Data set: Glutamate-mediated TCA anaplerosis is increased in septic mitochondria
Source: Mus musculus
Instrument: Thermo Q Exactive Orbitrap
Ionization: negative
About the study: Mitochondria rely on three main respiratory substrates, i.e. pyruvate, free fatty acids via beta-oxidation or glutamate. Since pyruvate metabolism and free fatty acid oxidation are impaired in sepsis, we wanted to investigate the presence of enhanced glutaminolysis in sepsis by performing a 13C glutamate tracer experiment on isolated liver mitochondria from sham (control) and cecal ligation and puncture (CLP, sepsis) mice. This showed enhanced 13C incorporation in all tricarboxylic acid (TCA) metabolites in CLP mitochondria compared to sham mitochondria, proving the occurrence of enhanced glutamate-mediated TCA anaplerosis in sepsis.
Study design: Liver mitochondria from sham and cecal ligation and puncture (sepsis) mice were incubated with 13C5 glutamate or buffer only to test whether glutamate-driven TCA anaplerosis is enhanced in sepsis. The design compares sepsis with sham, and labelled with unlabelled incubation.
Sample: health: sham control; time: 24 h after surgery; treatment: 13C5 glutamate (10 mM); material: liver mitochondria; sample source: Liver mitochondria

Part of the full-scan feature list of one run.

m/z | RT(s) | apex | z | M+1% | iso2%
698.513 | 1977 | 2.1e5 | - | - | -
655.496 | 1977 | 1.9e5 | - | - | -
395.221 | 1977 | 2.2e5 | - | - | -
327.246 | 1978 | 1.2e6 | - | - | -
327.249 | 1978 | 5.9e5 | - | - | -
526.461 | 1978 | 2.0e5 | - | - | -
487.413 | 1980 | 3.8e5 | 1 | 32 | -
357.281 | 1980 | 3.7e5 | - | - | -
323.221 | 1980 | 2.7e5 | - | - | -
526.295 | 1981 | 1.3e6 | - | - | -
446.359 | 1983 | 3.1e5 | - | - | -
600.533 | 1984 | 9.8e5 | 1 | 41 | -
297.281 | 1984 | 4.4e5 | 1 | 25 | -
346.287 | 1984 | 3.2e5 | - | - | -
336.328 | 1984 | 2.8e5 | - | - | -
311.296 | 1985 | 1.9e6 | 1 | 22 | -
299.271 | 1985 | 2.2e5 | - | - | -
309.223 | 1986 | 5.7e5 | 1 | 25 | -
415.250 | 1987 | 3.9e5 | 1 | 29 | -
447.277 | 1987 | 2.1e5 | - | - | -
306.243 | 1988 | 3.0e5 | - | - | -
705.510 | 1988 | 3.1e6 | 1 | 52 | 13
437.248 | 1988 | 1.4e6 | 1 | 23 | 24
631.474 | 1988 | 3.5e5 | 1 | 58 | -
396.219 | 1988 | 2.6e5 | - | - | -
212.072 | 1988 | 2.5e5 | - | - | -
844.747 | 1988 | 2.1e5 | 1 | 59 | -
822.563 | 1989 | 1.9e6 | 1 | 48 | -
749.593 | 1989 | 1.8e6 | 1 | 45 | -
339.210 | 1989 | 4.9e5 | 1 | 26 | 44
413.376 | 1989 | 2.1e5 | - | - | -
635.508 | 1989 | 1.3e6 | - | - | -
259.244 | 1989 | 6.0e5 | - | - | -
304.228 | 1989 | 5.1e5 | - | - | -
871.565 | 1989 | 2.8e5 | - | - | -
388.212 | 1989 | 2.2e5 | - | - | -
259.234 | 1989 | 2.1e5 | - | - | -
1005.792 | 1989 | 2.0e5 | - | - | -
385.237 | 1990 | 4.2e6 | 1 | 24 | 3
629.456 | 1990 | 1.2e6 | 1 | 47 | -
75.810 | 1990 | 5.5e5 | - | - | -
304.227 | 1990 | 4.4e5 | - | - | -
694.482 | 1990 | 4.3e5 | - | - | -
301.218 | 1990 | 4.2e5 | - | - | -
653.406 | 1990 | 3.8e5 | - | - | -
467.241 | 1990 | 3.3e5 | - | - | -
301.701 | 1990 | 2.4e5 | - | - | -
304.777 | 1990 | 2.2e5 | - | - | -
649.524 | 1991 | 9.0e5 | 1 | 43 | 10
304.246 | 1991 | 4.2e5 | - | - | -
371.221 | 1991 | 2.9e5 | - | - | -
396.350 | 1991 | 2.1e5 | - | - | -
681.510 | 1991 | 2.6e6 | 1 | 45 | 10
870.561 | 1991 | 4.0e5 | - | - | -
285.223 | 1992 | 6.5e5 | 1 | 28 | -
636.511 | 1992 | 6.1e5 | - | - | -
73.059 | 1992 | 4.3e5 | - | - | -
751.600 | 1992 | 2.8e5 | - | - | -
707.547 | 1992 | 2.7e5 | - | - | -
746.512 | 1992 | 2.7e5 | - | - | -
399.276 | 1992 | 8.9e5 | 1 | 26 | -
73.059 | 1992 | 2.2e5 | - | - | -
303.214 | 1992 | 2.0e5 | - | - | -
629.367 | 1993 | 2.6e5 | - | - | -
259.239 | 1993 | 1.9e5 | - | - | -
389.247 | 1993 | 3.6e6 | 1 | 23 | 34
280.159 | 1993 | 8.4e5 | - | - | -
441.323 | 1993 | 2.0e5 | - | - | -
723.516 | 1994 | 1.2e6 | - | - | -
115.921 | 1994 | 9.3e5 | - | - | -
764.522 | 1994 | 4.3e5 | - | - | -
773.532 | 1994 | 2.6e5 | - | - | -
504.302 | 1994 | 2.0e5 | - | - | -
99.926 | 1994 | 2.0e5 | - | - | -
786.527 | 1995 | 1.8e6 | 1 | 51 | -
861.546 | 1995 | 1.0e6 | 1 | 51 | -
628.364 | 1995 | 6.3e5 | - | - | -
862.593 | 1995 | 3.7e5 | - | - | -
742.539 | 1995 | 3.1e5 | - | - | -
720.497 | 1995 | 3.0e5 | 1 | 54 | -
605.456 | 1995 | 9.3e5 | 1 | 46 | -
72.717 | 1995 | 2.4e5 | - | - | -
894.152 | 1995 | 2.2e5 | - | - | -
810.527 | 1996 | 4.3e6 | 1 | 50 | -
502.295 | 1996 | 2.0e6 | - | - | -
887.551 | 1996 | 7.2e5 | - | - | -
848.578 | 1996 | 3.1e5 | - | - | -
130.944 | 1996 | 2.6e5 | - | - | -
583.474 | 1996 | 4.0e6 | 1 | 44 | 10
527.299 | 1996 | 4.3e5 | 1 | 23 | -
618.478 | 1996 | 4.1e5 | 1 | 39 | -
481.332 | 1996 | 3.4e5 | 1 | 37 | 52
95.952 | 1996 | 3.3e5 | - | - | -
112.972 | 1996 | 2.4e5 | - | - | -
279.223 | 1997 | 1.8e6 | 1 | 20 | -
279.220 | 1997 | 1.2e6 | 1 | 30 | -
821.752 | 1997 | 3.2e5 | - | - | -
740.523 | 1997 | 3.1e5 | - | - | -
335.296 | 1997 | 2.3e5 | - | - | -
325.239 | 1997 | 2.0e5 | - | - | -
